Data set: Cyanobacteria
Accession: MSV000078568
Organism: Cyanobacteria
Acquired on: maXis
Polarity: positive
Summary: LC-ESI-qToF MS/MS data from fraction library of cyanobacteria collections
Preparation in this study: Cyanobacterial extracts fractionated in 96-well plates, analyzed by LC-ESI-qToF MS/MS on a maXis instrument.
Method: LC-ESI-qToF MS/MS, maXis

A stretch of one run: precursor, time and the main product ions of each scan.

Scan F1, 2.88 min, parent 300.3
25-100%: 300.3. 5-25%: 140.1, 219.1, 220.1, 235.2, 263.7, 264.2, 285.5. 0-5%: 140.2, 168.0, 171.1, 182.1, 213.1, 240.6, 243.1, 253.5, 275.2, 281.1, 291.2, 297.9, 298.2, 298.3.

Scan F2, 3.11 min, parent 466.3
25-100%: 412.3, 413.3, 430.3. 5-25%: 209.1, 213.2, 225.2, 227.1, 319.2, 337.3, 338.3, 414.3, 431.3, 448.3, 466.3. 0-5%: 157.1, 161.1, 171.1, 199.1, 227.2, 229.2, 295.2, 449.3.

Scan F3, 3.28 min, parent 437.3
25-100%: 437.3. 5-25%: 105.1, 141.1, 220.5, 237.1, 262.1, 273.1, 275.0, 281.2, 297.2, 317.9, 320.4, 334.0, 349.2, 350.2, 361.1, 371.2, 376.8, 376.8, 400.8, 435.2, 437.2.

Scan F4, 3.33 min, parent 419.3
25-100%: 419.3. 5-25%: 267.2. 0-5%: 110.5, 159.1, 167.1, 173.1, 178.1, 229.4, 255.4, 263.1, 300.6, 317.1, 337.7, 350.7, 358.9, 361.2, 372.0, 381.7, 387.5, 416.4, 417.2, 418.9.

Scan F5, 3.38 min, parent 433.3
25-100%: 433.3. 5-25%: 154.1, 214.5, 274.2, 281.2, 289.1, 337.1, 345.2. 0-5%: 179.1, 218.7, 225.1, 227.6, 231.1, 241.8, 254.1, 287.1, 303.2, 320.9, 327.3, 373.2, 376.1, 383.2.

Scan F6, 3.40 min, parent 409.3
25-100%: 409.3. 5-25%: 160.1, 224.2, 252.2, 281.2, 365.2, 366.3. 0-5%: 121.4, 132.1, 161.1, 170.0, 184.1, 195.1, 225.2, 251.6, 262.1, 332.2, 349.2, 368.7, 409.1, 409.2, 409.4.

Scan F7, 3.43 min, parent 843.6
25-100%: 433.3. 5-25%: 434.3, 435.3. 0-5%: 281.2.

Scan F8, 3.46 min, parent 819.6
25-100%: 409.3, 433.3, 434.3. 5-25%: 410.3, 411.3. 0-5%: 165.8, 226.9, 272.8, 281.2, 281.3, 323.1, 337.2, 353.2, 390.8, 397.5, 408.3, 421.2, 436.3, 696.3, 705.4, 733.2, 804.4.

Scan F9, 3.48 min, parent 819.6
25-100%: 409.3, 433.3, 434.3. 5-25%: 281.2, 410.3, 411.3, 435.3, 436.3. 0-5%: 162.2, 321.8, 351.3, 365.9, 390.6, 402.0, 409.4, 409.9, 409.9, 410.2, 412.3, 433.3, 572.9, 615.9.

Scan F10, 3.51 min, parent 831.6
25-100%: 421.3, 422.3, 433.3, 434.3. 5-25%: 195.1, 242.2, 264.1, 277.1, 281.2, 433.5, 434.0, 434.3, 435.3, 445.2, 493.2, 504.1, 505.3, 512.2, 618.9, 697.1, 716.4, 726.0.

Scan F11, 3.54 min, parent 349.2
25-100%: 207.1, 262.2, 303.2, 349.2. 5-25%: 136.1, 166.1, 169.1, 187.1, 190.1, 219.1, 220.1, 234.1, 246.1, 247.5, 248.1, 260.1, 263.2, 281.1, 305.2, 317.2, 332.2, 347.2.

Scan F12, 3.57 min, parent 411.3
25-100%: 160.1, 224.2, 365.2. 5-25%: 161.1, 225.2, 252.2, 366.2, 409.3. 0-5%: 206.2, 253.2, 289.1, 367.2, 370.9, 409.2, 409.8.

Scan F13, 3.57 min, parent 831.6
25-100%: 421.3, 422.3, 433.3. 5-25%: 218.1, 281.2, 293.2, 371.2, 376.9, 389.1, 395.2, 415.7, 423.3, 434.3, 435.3, 436.8, 474.8, 492.2, 502.3, 671.1, 789.0, 791.1, 817.6.

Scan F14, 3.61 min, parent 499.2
25-100%: 497.2, 499.2. 5-25%: 44.9, 137.1, 267.2, 342.7, 425.2, 433.3, 483.2, 497.0. 0-5%: 135.0, 145.1, 161.1, 198.1, 208.1, 229.0, 315.1, 341.0, 387.2, 394.8, 434.3, 497.3.

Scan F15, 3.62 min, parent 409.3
25-100%: 160.1, 224.2, 252.2, 409.3. 5-25%: 167.1, 169.1, 191.1, 192.0, 201.1, 206.2, 207.2, 219.0, 221.1, 281.2, 321.4, 339.6, 342.0, 365.2, 367.2, 381.3, 387.2, 409.2.

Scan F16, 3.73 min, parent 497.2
25-100%: 497.2. 5-25%: 267.2. 0-5%: 168.1, 204.0, 268.2, 308.2, 323.0, 336.7, 443.3, 467.1, 495.2.

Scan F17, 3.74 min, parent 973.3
25-100%: 497.2, 498.2, 499.2. 5-25%: 227.0, 249.1, 267.2, 268.2, 497.2, 500.2, 501.2, 588.8, 750.7. 0-5%: 159.0, 218.1, 367.7, 375.2, 469.3, 498.8, 717.1, 850.0, 876.1, 902.8.

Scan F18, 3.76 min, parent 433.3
25-100%: 433.3. 5-25%: 281.2, 294.2. 0-5%: 65.2, 118.0, 172.5, 190.1, 206.1, 235.1, 236.1, 239.2, 257.1, 261.1, 263.6, 279.8, 309.2, 326.2, 333.0, 355.2, 365.3, 369.0, 411.8.

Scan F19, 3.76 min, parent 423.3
25-100%: 423.3. 5-25%: 106.0, 121.1, 145.0, 160.1, 174.1, 180.6, 186.0, 233.0, 243.1, 243.7, 267.2, 267.6, 268.1, 285.1, 321.0, 323.2, 346.9, 375.2, 395.2, 421.3, 423.4.

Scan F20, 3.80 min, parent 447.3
25-100%: 447.3. 5-25%: 145.1, 192.1, 193.1, 292.0, 292.1, 296.2, 312.2, 316.3, 318.1, 328.2, 447.2. 0-5%: 165.1, 259.1, 285.1, 293.1, 295.2, 348.2, 359.1, 380.9, 404.9, 444.3.

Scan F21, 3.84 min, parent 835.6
25-100%: 423.3, 435.3. 5-25%: 245.0, 281.2, 301.2, 423.2, 424.3, 433.5, 436.3, 437.3, 472.1, 672.5, 690.9, 721.2, 758.6, 814.9. 0-5%: 421.3, 433.3.

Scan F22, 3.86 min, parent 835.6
25-100%: 423.3, 435.3. 5-25%: 282.2, 287.0, 318.2, 365.2, 390.2, 424.3, 424.9, 431.2, 436.3, 437.3, 438.3, 523.9, 534.2, 538.6, 568.8, 581.2, 638.7, 683.7, 688.2, 771.1.

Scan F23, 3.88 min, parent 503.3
25-100%: 435.3, 436.3. 5-25%: 132.1, 281.2, 283.2, 294.2, 398.1, 407.2, 408.8, 410.6, 425.2, 435.1, 437.3, 439.3, 455.3, 500.2. 0-5%: 245.1, 282.2, 433.3, 438.3.

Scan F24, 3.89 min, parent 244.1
25-100%: 226.1, 235.1, 235.6. 5-25%: 99.5, 157.0, 164.6, 168.1, 171.1, 177.1, 177.6, 181.1, 191.1, 197.1, 207.1, 212.1, 214.1, 217.1, 221.1, 226.6, 227.1, 234.0, 244.1.

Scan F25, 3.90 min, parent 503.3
25-100%: 435.3. 5-25%: 189.7, 199.1, 261.1, 281.2, 282.2, 311.8, 361.9, 377.2, 387.9, 410.2, 425.2, 433.1, 433.3, 434.3, 434.6, 436.3, 437.2, 437.3.

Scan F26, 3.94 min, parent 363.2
25-100%: 363.2. 5-25%: 157.1, 166.1, 186.5, 194.6, 207.1, 207.2, 225.2, 235.1, 237.2, 243.1, 246.9, 266.7, 274.0, 289.1, 289.9, 290.0, 292.9, 345.2, 360.7, 361.3, 363.3.

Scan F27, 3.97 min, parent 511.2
25-100%: 511.2. 5-25%: 281.2. 0-5%: 113.0, 119.1, 250.2, 271.0, 282.2, 291.7, 308.3, 337.2, 339.9, 370.1, 372.1, 375.2, 380.3, 393.2, 437.2, 461.8, 468.2, 509.7, 511.1, 511.3.

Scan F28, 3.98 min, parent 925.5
25-100%: 435.3, 436.3, 511.2, 513.2. 5-25%: 281.2, 433.3, 437.2, 437.3, 512.2, 514.2, 515.2, 922.0, 923.0. 0-5%: 78.6, 337.2, 379.1, 434.3, 438.2, 468.4, 578.8, 762.2, 790.0.

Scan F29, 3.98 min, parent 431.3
25-100%: 100.2, 120.1, 133.1, 159.0, 160.0, 178.1, 182.0, 184.6, 264.1, 265.1, 274.1, 281.2, 285.6, 294.2, 319.0, 327.2, 333.0, 364.8, 391.2, 393.2, 431.2.

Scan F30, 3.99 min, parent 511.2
25-100%: 511.2. 5-25%: 281.2. 0-5%: 282.2, 372.1, 508.2, 508.7, 509.2, 509.7.

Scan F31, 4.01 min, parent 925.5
25-100%: 435.3, 511.2, 513.2, 922.0. 5-25%: 436.3, 437.2, 437.3, 512.2, 514.2, 923.0. 0-5%: 281.2, 435.4, 515.2.

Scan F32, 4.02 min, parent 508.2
25-100%: 281.2. 5-25%: 282.2, 337.2, 370.1, 508.2. 0-5%: 156.8, 160.1, 271.0, 273.1, 285.2, 306.2, 324.1, 325.1, 352.1, 353.2.

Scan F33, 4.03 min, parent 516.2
25-100%: 513.2, 514.2. 5-25%: 281.2. 0-5%: 282.2.

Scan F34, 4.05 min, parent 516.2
25-100%: 513.2, 514.2. 5-25%: 281.2, 282.2.

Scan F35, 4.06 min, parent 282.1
25-100%: 264.1, 273.1. 5-25%: 123.1, 141.1, 177.1, 195.1, 196.1, 223.2, 229.1, 236.1, 242.1, 245.1, 250.1, 251.1, 256.1, 262.0, 264.6, 265.1, 273.2, 273.6, 274.1, 282.1.

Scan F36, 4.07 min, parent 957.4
25-100%: 467.2, 513.2. 5-25%: 234.1, 468.2, 469.2, 511.2, 512.2, 514.2. 0-5%: 64.6, 160.1, 212.1, 235.1, 252.1, 256.1, 281.2, 366.0, 422.1, 463.1, 466.1, 509.2, 606.2, 705.7.

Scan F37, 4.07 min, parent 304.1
25-100%: 264.1, 265.1, 273.1, 274.1, 274.6, 283.1. 5-25%: 146.5, 177.0, 204.1, 216.1, 220.1, 236.1, 237.1, 260.1, 261.1, 264.6, 265.6, 273.1, 273.6, 282.1, 287.1, 302.3.

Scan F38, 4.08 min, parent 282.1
25-100%: 264.1, 265.1, 273.1. 5-25%: 113.0, 118.9, 134.1, 157.6, 182.5, 186.1, 188.1, 196.1, 201.1, 205.1, 212.1, 223.2, 251.1, 258.1, 264.6, 273.2, 273.6, 274.1, 282.1.

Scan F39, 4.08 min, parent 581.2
25-100%: 511.2, 513.2, 514.2. 5-25%: 265.6, 281.2, 312.2, 337.7, 375.2, 386.1, 458.6, 471.4, 512.2, 515.2, 581.3. 0-5%: 326.0, 327.2, 337.2, 351.4, 361.2, 369.2, 372.1, 513.3.

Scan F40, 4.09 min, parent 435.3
25-100%: 435.3. 5-25%: 119.1, 177.1, 197.2, 248.2, 274.6, 276.2, 281.1, 281.2, 337.2, 367.6, 417.2, 433.2, 435.4.

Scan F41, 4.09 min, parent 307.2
25-100%: 273.1, 274.1, 307.2. 5-25%: 105.5, 113.5, 114.1, 164.5, 220.1, 245.1, 257.2, 264.1, 264.6, 265.1, 265.6, 267.1, 273.6, 274.6, 275.1, 277.0, 282.6, 283.1, 305.2.

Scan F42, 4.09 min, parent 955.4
25-100%: 234.1, 467.2, 468.2, 511.2, 513.2. 5-25%: 512.2, 514.2. 0-5%: 184.1, 212.1, 213.1, 235.1, 252.1, 281.2, 334.1, 451.9, 454.9, 469.2, 508.2, 509.2, 511.2, 575.1, 712.8.

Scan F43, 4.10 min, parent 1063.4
25-100%: 371.2, 511.2, 513.2, 573.1, 575.1, 576.2, 579.2. 5-25%: 353.2, 372.2, 399.2, 403.2, 405.1, 512.2, 514.2, 527.1, 528.1, 529.1, 545.1, 574.1, 577.2, 580.2, 667.4.

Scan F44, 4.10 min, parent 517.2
25-100%: 514.2, 515.2. 5-25%: 281.2, 282.2, 513.2. 0-5%: 160.1, 373.1, 517.2.

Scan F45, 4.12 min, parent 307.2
25-100%: 265.1, 273.1, 274.1. 5-25%: 195.1, 211.1, 213.2, 223.2, 236.1, 264.1, 264.6, 265.1, 265.6, 265.6, 267.6, 273.6, 274.6, 275.1, 283.1, 307.2. 0-5%: 122.6, 150.1, 167.1.

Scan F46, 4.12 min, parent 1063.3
25-100%: 511.2, 513.2, 573.1, 575.1, 576.1. 5-25%: 341.1, 353.2, 371.2, 387.1, 419.2, 465.2, 512.2, 514.2, 527.1, 528.1, 529.1, 545.2, 574.2, 579.2, 581.2, 621.4, 1019.3.

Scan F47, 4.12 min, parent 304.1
25-100%: 264.1, 265.1, 273.1, 274.1. 5-25%: 103.0, 139.1, 186.6, 195.1, 196.1, 222.0, 237.1, 246.6, 260.6, 264.2, 264.6, 265.6, 268.1, 273.6, 274.6, 282.1, 283.1, 285.1.

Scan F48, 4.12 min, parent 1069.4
25-100%: 511.2, 512.2, 513.2. 5-25%: 514.2, 575.1, 576.1, 579.2, 581.2, 582.2. 0-5%: 250.1, 371.2, 393.3, 403.2, 512.8, 513.4, 514.1, 534.2, 547.2, 577.1, 580.2, 583.1, 1066.3.

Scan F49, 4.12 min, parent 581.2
25-100%: 281.2, 511.2, 512.2, 513.2, 514.2. 5-25%: 160.1, 217.1, 227.1, 286.3, 411.7, 512.1, 515.2, 578.9. 0-5%: 194.1, 242.1, 360.0, 367.1, 372.1, 433.4, 482.1, 492.3, 511.0.

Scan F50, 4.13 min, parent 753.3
25-100%: 508.2, 508.7, 509.2, 509.7, 510.2. 5-25%: 393.2, 394.2, 421.2, 422.2, 510.7, 511.2. 0-5%: 306.2, 306.7, 370.2, 393.7, 394.7, 421.7, 422.7, 423.2, 509.3, 511.7, 513.2.

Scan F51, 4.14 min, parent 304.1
25-100%: 264.1, 265.1, 265.6, 273.1, 273.6, 274.1, 274.6, 282.1. 5-25%: 182.1, 186.1, 191.0, 192.0, 206.0, 210.0, 218.0, 245.1, 246.1, 255.6, 264.6, 275.1, 282.6, 283.1.

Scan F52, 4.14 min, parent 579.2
25-100%: 281.2, 511.2, 512.2, 513.2. 5-25%: 175.1, 188.1, 239.1, 269.1, 276.1, 282.1, 282.2, 301.1, 308.1, 352.0, 391.1, 406.6, 452.6, 514.2, 515.2, 515.2, 566.2, 576.1.

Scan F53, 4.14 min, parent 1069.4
25-100%: 511.2, 513.2. 5-25%: 243.0, 264.2, 281.2, 512.2, 513.0, 514.2, 515.2, 529.2, 547.2, 571.6, 574.1, 575.1, 575.2, 576.1, 579.2, 580.2, 581.2, 582.2. 0-5%: 367.1, 622.3.

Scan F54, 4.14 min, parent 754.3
25-100%: 508.2, 509.2, 509.7, 510.2. 5-25%: 46.6, 306.2, 306.4, 394.2, 394.7, 395.7, 421.2, 422.2, 508.7, 510.7, 511.2, 512.2, 513.2, 614.3. 0-5%: 306.7, 394.7, 399.2, 425.1.

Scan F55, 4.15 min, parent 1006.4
25-100%: 513.2, 514.2. 5-25%: 511.2, 512.2, 515.2.

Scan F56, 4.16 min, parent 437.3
25-100%: 281.2, 435.3, 437.3. 0-5%: 172.0, 178.1, 184.1, 210.0, 223.2, 250.2, 274.1, 275.2, 276.2, 282.1, 282.2, 296.2, 335.1, 337.2, 369.7, 382.1, 384.5, 409.2, 429.2.

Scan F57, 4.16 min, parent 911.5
25-100%: 467.2, 468.2. 5-25%: 234.1, 235.1, 469.2, 470.2, 511.2, 513.2, 514.2, 525.0, 838.7, 911.4. 0-5%: 212.1, 213.1, 281.2, 362.3, 377.1, 426.2, 468.3, 512.2, 551.6, 727.0.

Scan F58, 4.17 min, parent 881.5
25-100%: 437.3, 467.2, 468.2. 5-25%: 99.0, 193.0, 234.1, 235.1, 434.3, 435.3, 436.3, 438.3, 440.3, 440.4, 470.2, 513.2, 639.2. 0-5%: 207.0, 236.1, 239.1, 439.3, 549.2, 799.2.

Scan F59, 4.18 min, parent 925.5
25-100%: 437.3, 511.2, 513.2. 5-25%: 435.3, 438.3, 439.3, 512.2, 514.2, 922.0. 0-5%: 281.2, 436.3, 437.2, 495.8, 923.0.

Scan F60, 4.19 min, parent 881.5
25-100%: 234.1, 437.3, 467.2, 468.2. 5-25%: 212.1, 391.2, 435.3, 438.3, 439.3, 469.2, 492.9, 511.2, 514.2, 881.5. 0-5%: 127.0, 200.1, 389.2, 397.3, 438.4, 467.1, 513.2, 540.4.

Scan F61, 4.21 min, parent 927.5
25-100%: 437.3, 511.2, 513.2. 5-25%: 438.3, 512.2, 514.2. 0-5%: 435.3, 436.3, 439.3, 440.3, 515.2, 923.0.

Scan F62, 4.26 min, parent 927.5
25-100%: 437.3, 438.3, 511.2, 513.2. 5-25%: 512.2, 514.2. 0-5%: 281.2, 435.3, 439.3, 440.3.

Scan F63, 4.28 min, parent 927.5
25-100%: 437.3, 511.2, 513.2. 5-25%: 438.3, 512.2, 514.2. 0-5%: 281.2, 439.3.
